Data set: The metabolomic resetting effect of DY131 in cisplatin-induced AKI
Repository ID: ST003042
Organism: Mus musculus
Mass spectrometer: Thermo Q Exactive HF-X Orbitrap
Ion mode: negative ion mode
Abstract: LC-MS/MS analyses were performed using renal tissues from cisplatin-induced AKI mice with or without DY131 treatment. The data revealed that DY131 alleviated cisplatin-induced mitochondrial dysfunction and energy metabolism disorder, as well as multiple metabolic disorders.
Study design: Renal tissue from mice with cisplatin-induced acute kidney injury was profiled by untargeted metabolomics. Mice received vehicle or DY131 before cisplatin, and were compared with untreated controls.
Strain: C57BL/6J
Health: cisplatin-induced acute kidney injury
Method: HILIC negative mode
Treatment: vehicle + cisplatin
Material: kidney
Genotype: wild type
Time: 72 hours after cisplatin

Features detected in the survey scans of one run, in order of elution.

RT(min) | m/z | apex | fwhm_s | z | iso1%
11.25 | 244.960 | 2.5e4 | 9 | - | -
11.25 | 172.097 | 1.7e4 | 9 | - | -
11.26 | 160.060 | 3.0e4 | 22 | - | -
11.26 | 308.187 | 2.9e4 | 13 | - | -
11.26 | 181.008 | 2.4e4 | 24 | - | -
11.28 | 239.077 | 2.8e4 | 35 | - | -
11.30 | 156.997 | 1.4e5 | 30 | - | -
11.30 | 185.081 | 3.5e4 | 18 | - | -
11.30 | 168.102 | 3.4e4 | 8 | - | -
11.30 | 91.029 | 3.3e4 | 51 | - | -
11.30 | 92.024 | 2.7e4 | 55 | - | -
11.31 | 212.092 | 2.0e4 | 9 | - | -
11.33 | 235.181 | 3.0e4 | 22 | - | -
11.33 | 185.154 | 3.0e4 | 11 | - | -
11.34 | 250.144 | 3.1e4 | 71 | - | -
11.34 | 295.085 | 2.4e4 | 10 | - | -
11.36 | 129.055 | 9.7e4 | 10 | - | -
11.36 | 201.019 | 3.0e4 | 24 | - | -
11.38 | 159.008 | 4.7e4 | 27 | - | -
11.38 | 133.049 | 2.9e4 | 8 | - | -
11.38 | 253.217 | 2.5e4 | 13 | - | -
11.38 | 239.999 | 2.4e4 | 22 | - | -
11.39 | 116.034 | 7.5e4 | 33 | - | -
11.39 | 134.972 | 7.2e4 | 34 | - | -
11.39 | 210.913 | 1.7e4 | 14 | - | -
11.41 | 120.015 | 1.2e5 | 49 | - | -
11.41 | 160.039 | 2.4e4 | 13 | - | -
11.42 | 257.960 | 3.8e4 | 26 | - | -
11.42 | 126.902 | 1.8e4 | 6 | - | -
11.44 | 176.034 | 2.5e4 | 10 | - | -
11.44 | 203.988 | 1.9e4 | 9 | - | -
11.45 | 223.027 | 2.5e4 | 19 | - | -
11.47 | 138.940 | 5.0e4 | 18 | - | -
11.47 | 310.174 | 3.8e4 | 33 | - | -
11.47 | 150.055 | 3.2e4 | 18 | - | -
11.47 | 162.055 | 2.5e4 | 44 | - | -
11.47 | 149.001 | 1.7e4 | 17 | - | -
11.50 | 267.073 | 5.1e4 | 42 | - | -
11.50 | 295.085 | 2.6e4 | 6 | - | -
11.52 | 164.034 | 2.7e4 | 21 | - | -
11.53 | 169.061 | 2.6e4 | 15 | - | -
11.55 | 192.066 | 2.6e4 | 10 | - | -
11.55 | 184.937 | 2.3e4 | 14 | - | -
11.58 | 129.055 | 8.4e4 | 10 | - | -
11.58 | 191.055 | 2.9e4 | 12 | - | -
11.60 | 182.988 | 3.0e4 | 21 | - | -
11.61 | 176.034 | 2.7e4 | 10 | - | -
11.64 | 116.070 | 7.0e4 | 17 | - | -
11.64 | 159.008 | 3.9e4 | 13 | - | -
11.64 | 284.267 | 3.6e4 | 41 | - | -
11.64 | 91.029 | 2.8e4 | 17 | - | -
11.64 | 142.929 | 2.1e4 | 28 | - | -
11.66 | 149.060 | 2.7e4 | 17 | - | -
11.68 | 160.039 | 2.3e4 | 20 | - | -
11.68 | 126.903 | 2.1e4 | 15 | - | -
11.69 | 194.081 | 1.6e4 | 16 | - | -
11.71 | 108.044 | 2.2e4 | 8 | - | -
11.79 | 227.014 | 2.3e4 | 8 | - | -
11.83 | 170.081 | 2.4e4 | 5 | - | -
11.83 | 196.083 | 2.1e4 | 10 | - | -
11.85 | 221.154 | 3.2e4 | 10 | - | -
11.85 | 191.107 | 1.6e4 | 9 | - | -
11.87 | 254.906 | 3.9e4 | 8 | - | -
11.87 | 240.000 | 2.8e4 | 28 | - | -
11.87 | 293.891 | 2.2e4 | 8 | - | -
11.93 | 150.022 | 2.3e4 | 10 | - | -
